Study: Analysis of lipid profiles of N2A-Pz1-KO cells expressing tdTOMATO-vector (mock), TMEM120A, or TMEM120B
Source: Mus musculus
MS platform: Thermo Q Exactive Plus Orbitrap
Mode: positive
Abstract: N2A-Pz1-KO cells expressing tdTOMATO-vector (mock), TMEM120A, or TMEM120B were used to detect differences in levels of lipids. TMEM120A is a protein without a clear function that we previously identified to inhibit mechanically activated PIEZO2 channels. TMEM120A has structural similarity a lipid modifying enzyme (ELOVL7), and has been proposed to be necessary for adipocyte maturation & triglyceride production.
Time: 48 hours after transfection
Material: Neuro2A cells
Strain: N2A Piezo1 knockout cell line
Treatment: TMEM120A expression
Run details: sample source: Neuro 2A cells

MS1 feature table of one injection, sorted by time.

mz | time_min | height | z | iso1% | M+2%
1054.686 | 9.66 | 1.1e5 | - | - | -
412.341 | 9.66 | 1.1e5 | - | - | -
364.175 | 9.66 | 1.0e5 | - | - | -
560.806 | 9.66 | 9.4e4 | - | - | -
805.512 | 9.67 | 2.9e5 | - | - | -
451.279 | 9.67 | 2.3e5 | - | - | -
636.294 | 9.67 | 1.9e5 | - | - | -
408.229 | 9.67 | 1.5e5 | - | - | -
733.516 | 9.67 | 1.4e5 | - | - | -
420.404 | 9.67 | 1.3e5 | - | - | -
783.987 | 9.67 | 1.2e5 | - | - | -
1071.636 | 9.67 | 9.8e4 | - | - | -
809.988 | 9.67 | 9.2e4 | - | - | -
681.360 | 9.68 | 1.3e5 | - | - | -
771.483 | 9.68 | 1.2e5 | - | - | -
526.409 | 9.68 | 9.4e4 | - | - | -
378.357 | 9.68 | 9.2e4 | - | - | -
363.171 | 9.68 | 3.4e5 | - | - | -
493.311 | 9.68 | 1.9e5 | - | - | -
464.358 | 9.68 | 1.4e5 | - | - | -
464.292 | 9.69 | 6.8e5 | - | - | -
522.225 | 9.69 | 1.1e5 | - | - | -
343.211 | 9.69 | 1.1e5 | - | - | -
321.205 | 9.69 | 9.1e4 | - | - | -
450.276 | 9.70 | 7.0e5 | - | - | -
638.401 | 9.70 | 2.2e5 | 1 | 36 | -
636.422 | 9.70 | 1.3e5 | - | - | -
750.490 | 9.70 | 1.2e5 | - | - | -
522.734 | 9.70 | 1.1e5 | - | - | -
352.320 | 9.71 | 2.7e5 | 1 | 30 | -
1047.637 | 9.71 | 2.0e5 | 1 | 85 | -
468.368 | 9.71 | 1.3e5 | - | - | -
492.308 | 9.72 | 7.5e5 | - | - | -
984.611 | 9.72 | 2.8e5 | - | - | -
539.334 | 9.72 | 1.3e5 | - | - | -
1008.699 | 9.72 | 1.2e5 | 1 | 67 | -
506.314 | 9.73 | 7.6e5 | 1 | 17 | -
716.550 | 9.73 | 6.1e5 | 1 | 35 | -
398.289 | 9.73 | 2.0e5 | 1 | 29 | -
486.345 | 9.73 | 1.3e5 | - | - | -
364.341 | 9.73 | 1.2e5 | - | - | -
610.407 | 9.73 | 9.5e4 | - | - | -
385.153 | 9.73 | 9.5e4 | - | - | -
567.412 | 9.74 | 2.2e5 | 1 | 35 | -
640.417 | 9.74 | 1.9e5 | - | - | -
482.383 | 9.74 | 1.3e5 | - | - | -
1003.115 | 9.74 | 1.1e5 | 2 | 74 | -
596.370 | 9.74 | 9.7e4 | - | - | -
315.174 | 9.74 | 8.9e5 | - | - | -
983.608 | 9.74 | 5.5e5 | - | - | -
412.305 | 9.74 | 3.8e5 | 1 | 32 | -
340.284 | 9.74 | 2.6e5 | - | - | -
711.503 | 9.74 | 1.5e5 | - | - | -
337.155 | 9.74 | 9.8e4 | - | - | -
1023.637 | 9.75 | 8.6e5 | 1 | 61 | -
456.308 | 9.75 | 4.8e5 | 1 | 23 | -
320.315 | 9.75 | 1.5e5 | - | - | -
1003.572 | 9.75 | 1.3e5 | - | - | -
506.379 | 9.75 | 1.2e5 | - | - | -
985.614 | 9.75 | 1.2e5 | - | - | -
981.590 | 9.77 | 4.8e5 | 1 | 51 | -
308.258 | 9.77 | 2.3e5 | - | - | -
443.333 | 9.77 | 1.3e5 | - | - | -
692.448 | 9.77 | 1.2e5 | 1 | 54 | -
580.540 | 9.77 | 9.3e4 | - | - | -
699.462 | 9.77 | 9.2e4 | - | - | -
394.294 | 9.77 | 9.1e4 | - | - | -
439.382 | 9.78 | 3.2e5 | - | - | -
581.428 | 9.78 | 2.6e5 | 1 | 36 | -
518.264 | 9.78 | 1.5e5 | - | - | -
1005.589 | 9.78 | 1.4e5 | 1 | 54 | -
1004.575 | 9.78 | 1.0e5 | - | - | -
712.005 | 9.78 | 9.1e4 | - | - | -
587.354 | 9.79 | 5.8e5 | 1 | 34 | -
439.281 | 9.79 | 4.2e5 | 1 | 29 | -
673.528 | 9.79 | 2.9e5 | 1 | 28 | -
316.177 | 9.79 | 2.7e5 | - | - | -
689.491 | 9.79 | 2.1e5 | 2 | 56 | -
595.356 | 9.79 | 1.1e5 | - | - | -
1003.707 | 9.80 | 6.0e5 | 1 | 66 | 29
961.660 | 9.80 | 2.6e5 | - | - | -
667.478 | 9.80 | 2.4e5 | 2 | 62 | -
1025.688 | 9.80 | 1.7e5 | 1 | 56 | -
379.237 | 9.80 | 1.2e5 | - | - | -
540.412 | 9.80 | 1.1e5 | - | - | -
394.243 | 9.80 | 9.8e4 | - | - | -
672.524 | 9.81 | 7.0e5 | - | - | -
481.346 | 9.81 | 2.2e5 | - | - | -
532.336 | 9.81 | 2.1e5 | - | - | -
346.258 | 9.82 | 7.3e5 | 1 | 20 | -
554.323 | 9.82 | 6.2e5 | 1 | 35 | -
983.641 | 9.82 | 2.5e5 | - | - | -
963.712 | 9.82 | 2.0e5 | 1 | 52 | -
962.663 | 9.82 | 1.6e5 | - | - | -
462.289 | 9.82 | 1.3e5 | - | - | -
534.227 | 9.82 | 1.2e5 | - | - | -
508.356 | 9.82 | 1.0e5 | - | - | -
918.581 | 9.82 | 9.7e4 | - | - | -
770.480 | 9.83 | 2.7e5 | - | - | -
422.274 | 9.83 | 2.4e5 | - | - | -
